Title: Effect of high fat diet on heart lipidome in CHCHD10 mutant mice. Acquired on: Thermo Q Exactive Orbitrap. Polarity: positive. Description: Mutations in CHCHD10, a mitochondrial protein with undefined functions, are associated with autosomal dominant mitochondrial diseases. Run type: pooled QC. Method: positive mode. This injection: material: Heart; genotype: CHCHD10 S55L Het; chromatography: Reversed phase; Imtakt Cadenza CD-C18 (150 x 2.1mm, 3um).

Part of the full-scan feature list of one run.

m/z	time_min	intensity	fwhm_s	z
722.6292	22.12	5.2e5	8	-
750.6582	22.12	5.2e5	11	-
361.2730	22.12	4.7e5	8	-
774.6714	22.12	4.5e5	15	-
871.7362	22.12	4.3e5	19	-
490.4247	22.12	4.2e5	28	-
906.2573	22.14	3.8e6	8	1
685.5372	22.14	2.0e6	8	1
1033.7421	22.14	1.2e6	10	1
575.5028	22.14	7.8e5	11	1
692.6551	22.14	7.5e5	6	-
701.5101	22.14	7.1e5	8	-
764.6746	22.14	4.7e5	8	-
1168.8345	22.14	4.3e5	12	-
389.3447	22.14	3.8e5	47	-
706.5965	22.16	8.4e6	8	1
804.6819	22.16	3.6e6	11	1
1028.7874	22.16	3.4e6	10	1
885.7122	22.16	9.1e5	14	1
711.5526	22.16	7.9e5	7	1
1142.8191	22.16	7.2e5	10	1
631.5651	22.18	7.9e6	11	1
367.3198	22.18	4.8e6	8	1
619.5265	22.18	4.7e6	7	1
753.4269	22.18	2.3e6	9	1
649.5739	22.18	2.1e6	11	1
911.7284	22.18	1.7e6	14	1
774.3549	22.18	1.0e6	5	-
635.4996	22.18	7.9e5	7	1
597.5437	22.18	7.1e5	5	-
832.6253	22.18	3.8e5	7	-
579.5338	22.21	6.4e6	8	1
661.5155	22.21	3.6e6	8	1
623.5603	22.21	3.1e6	9	1
674.6056	22.21	2.0e6	9	1
549.5232	22.21	8.3e5	32	1
732.6126	22.21	7.2e5	14	1
682.6325	22.21	5.0e5	12	1
909.7849	22.21	3.8e5	9	-
313.2729	22.23	6.1e6	11	1
